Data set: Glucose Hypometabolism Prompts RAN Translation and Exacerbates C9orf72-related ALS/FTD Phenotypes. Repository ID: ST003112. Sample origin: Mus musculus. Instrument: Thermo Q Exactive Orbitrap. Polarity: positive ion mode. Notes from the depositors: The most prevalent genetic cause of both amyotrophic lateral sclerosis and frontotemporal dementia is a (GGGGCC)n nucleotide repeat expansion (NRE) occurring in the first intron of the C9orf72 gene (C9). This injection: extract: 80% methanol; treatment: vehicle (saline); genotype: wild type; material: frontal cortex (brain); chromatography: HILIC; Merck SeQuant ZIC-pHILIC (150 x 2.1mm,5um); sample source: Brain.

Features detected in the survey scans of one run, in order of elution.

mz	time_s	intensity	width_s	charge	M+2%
198.075	788	2.6e4	13	-	-
231.133	788	2.5e4	215	-	-
575.150	788	2.3e4	11	-	-
183.112	788	2.2e4	110	-	-
624.092	788	2.1e4	11	-	-
120.101	790	1.1e5	230	-	-
214.098	790	7.7e4	32	1	-
178.992	790	6.9e4	15	-	-
241.154	790	6.4e4	331	-	-
252.143	790	5.2e4	55	-	-
417.160	790	4.6e4	11	-	-
567.060	790	4.0e4	14	-	-
315.157	790	3.0e4	21	-	-
194.102	790	2.9e4	59	-	-
470.142	790	2.7e4	21	-	-
302.062	790	2.7e4	15	-	-
193.097	790	2.4e4	91	-	-
140.010	790	2.1e4	20	-	-
261.036	791	3.3e5	18	1	-
278.062	791	3.1e5	16	1	-
195.122	791	1.7e5	84	-	-
243.025	791	7.3e4	16	-	-
191.065	791	6.9e4	13	-	-
212.086	791	6.0e4	34	-	-
334.123	791	5.2e4	14	-	-
180.086	791	4.7e4	55	-	-
308.075	791	3.4e4	14	-	-
152.099	791	2.6e4	86	-	-
930.114	791	2.2e4	7	-	-
422.034	792	2.7e5	16	1	-
119.089	792	8.9e4	375	-	-
152.070	792	8.1e4	362	-	-
225.015	792	4.7e4	13	-	-
170.092	792	4.5e4	162	-	-
200.164	792	2.6e4	98	-	-
134.117	792	2.2e4	47	-	-
405.008	793	3.0e5	14	1	-
589.042	793	1.0e5	13	1	-
283.018	793	7.2e4	18	-	-
538.081	793	6.7e4	11	-	-
359.083	793	6.6e4	11	-	-
290.268	793	4.2e4	360	-	-
611.024	793	3.3e4	11	-	-
212.081	793	2.1e4	29	-	-
710.076	795	4.4e4	20	-	-
351.067	795	2.5e4	13	-	-
172.133	796	5.2e4	336	-	-
126.066	796	5.0e4	368	-	-
122.081	796	2.7e4	77	-	-
186.112	796	2.5e4	217	-	-
300.890	798	2.5e4	57	-	-
251.184	800	2.7e4	215	-	-
508.001	801	1.4e5	19	-	-
248.087	801	5.2e4	10	-	-
744.080	802	6.9e4	13	1	-
419.042	802	2.2e4	8	-	-
160.060	802	2.1e4	17	-	-
260.076	804	7.7e4	14	-	-
155.117	804	6.1e4	364	-	-
214.070	804	4.2e4	13	-	-
299.084	805	3.6e5	12	1	-
488.189	805	1.2e5	13	-	-
321.066	805	4.6e4	10	-	-
315.057	805	2.9e4	10	-	-
142.948	806	1.3e5	81	-	-
278.099	806	8.5e4	16	-	-
163.125	806	3.2e4	18	-	-
199.038	807	2.5e4	288	-	-
157.169	807	2.2e4	58	-	-
270.147	809	4.8e4	54	-	-
320.107	809	4.1e4	13	-	-
235.912	809	2.8e4	135	-	-
150.091	810	2.6e4	325	-	-
290.097	811	3.2e4	24	-	-
237.195	811	2.1e4	190	-	-
305.000	813	3.6e4	14	-	-
402.976	813	2.3e4	10	-	-
262.039	814	2.1e4	8	-	-
263.086	815	3.5e5	12	1	-
709.933	815	2.6e4	22	-	-
307.082	818	2.9e5	11	2	-
375.113	818	6.4e4	13	-	-
212.105	818	3.6e4	11	-	-
635.139	821	9.7e4	15	1	-
746.095	821	8.3e4	16	1	-
340.079	821	3.6e4	13	-	-
710.076	821	2.8e4	25	-	-
306.092	822	4.7e4	13	-	-
313.174	822	2.3e4	77	-	-
249.071	823	1.9e5	13	1	-
124.112	823	4.3e4	361	-	-
194.153	823	2.9e4	122	-	-
271.052	823	2.1e4	8	-	-
230.124	825	2.1e4	33	-	-
183.974	826	6.0e4	76	-	-
134.071	826	4.2e4	336	-	-
655.167	827	2.1e4	11	-	-
163.139	830	3.1e4	30	-	-
99.055	833	6.5e4	370	-	-
75.100	834	2.3e4	325	-	-
147.983	834	2.1e4	54	-	-
163.125	835	3.2e4	83	-	-
189.134	837	2.2e5	21	1	-
203.150	839	5.3e4	24	-	-
654.058	839	2.7e4	12	-	-
164.929	841	3.9e4	73	-	-
590.087	842	9.2e4	13	1	-
212.105	842	2.4e4	7	-	-
115.086	843	1.8e5	33	-	-
123.594	843	3.5e4	10	-	-
138.066	843	2.9e4	328	-	-
259.091	844	4.1e4	9	-	-
447.037	846	3.7e4	13	-	-
363.149	847	7.7e4	13	-	-
269.076	847	2.6e4	9	-	-
437.186	847	2.6e4	8	-	-
343.052	848	3.5e5	13	1	7
336.139	848	2.9e5	12	1	-
408.159	848	2.4e5	13	1	-
538.166	848	2.1e5	13	1	-
287.086	848	9.7e4	13	-	-
212.086	848	4.6e4	31	-	-
158.044	848	4.1e4	17	-	-
452.149	848	3.8e4	14	-	-
378.186	848	3.8e4	13	-	-
212.084	848	3.7e4	43	-	-
612.179	848	3.1e4	17	-	-
70.129	848	2.7e4	8	-	-
475.202	850	5.6e4	13	-	-
322.123	850	5.1e4	12	-	-
161.121	850	3.6e4	9	-	-
451.165	850	3.4e4	13	-	-
240.142	850	2.1e4	164	-	-
349.060	851	7.2e4	13	-	-
388.108	851	4.7e4	21	2	-
366.149	851	3.2e4	13	-	-
216.160	851	2.8e4	337	-	-
350.154	851	2.5e4	12	-	-
133.076	851	2.3e4	67	-	-
215.094	851	2.2e4	41	-	-
372.044	852	1.9e5	13	1	-
126.102	852	3.3e4	92	-	-
134.060	852	2.7e4	260	-	-
710.219	852	2.4e4	27	-	-
376.999	853	7.4e4	12	-	-
775.209	853	6.4e4	19	1	-
320.107	853	2.3e4	18	-	-
165.139	853	2.2e4	38	-	-
263.086	855	3.7e5	13	1	-
245.076	855	7.1e4	13	-	-
145.108	856	1.9e5	30	-	-
113.071	856	9.6e4	372	-	-
114.055	856	7.3e4	367	-	-
100.112	856	6.5e4	374	-	-
285.068	856	3.4e4	12	-	-
709.933	856	2.2e4	22	-	-
218.149	857	5.2e4	14	-	-
372.215	857	3.6e4	18	-	-
94.065	857	3.2e4	352	-	-
86.096	859	1.4e5	388	-	-
72.081	859	7.4e4	35	-	-
183.109	859	5.1e4	14	-	-
714.558	859	3.7e4	44	3	-
779.426	859	3.1e4	14	-	-
163.139	859	2.6e4	9	-	-
249.071	861	2.4e5	12	1	-
291.081	861	8.4e4	13	-	-
162.125	861	7.3e4	14	-	-
169.097	861	4.7e4	173	-	-
271.052	861	3.3e4	12	-	-
779.517	861	3.1e4	29	-	-
149.059	861	2.6e4	233	-	-
133.075	861	2.2e4	9	-	-
714.724	863	5.4e4	15	-	-
313.063	863	5.3e4	11	-	-
714.474	863	3.5e4	14	-	-
710.077	863	3.4e4	13	-	-
308.019	865	4.7e4	13	-	-
487.994	865	2.9e4	15	-	-
466.012	868	1.3e5	16	1	-
779.698	868	3.2e4	28	-	-
368.039	868	2.1e4	12	-	-
152.056	869	4.8e4	19	-	-
779.607	869	3.1e4	16	-	-
163.139	869	3.1e4	31	-	-
259.020	869	3.0e4	15	-	-
606.082	871	2.0e5	13	1	-
277.031	871	3.7e4	17	-	-
212.105	871	3.4e4	12	-	-
628.064	871	2.7e4	13	-	-
338.029	872	2.0e5	12	1	-
183.964	872	9.5e4	12	-	-
714.641	872	4.4e4	17	-	-
164.920	872	4.3e4	19	-	-
779.427	872	3.1e4	12	-	-
294.057	872	2.8e4	17	-	-
142.938	873	9.9e4	15	-	-
131.081	873	9.3e4	332	-	-
310.095	873	5.0e4	29	-	-
360.011	873	2.7e4	9	-	-
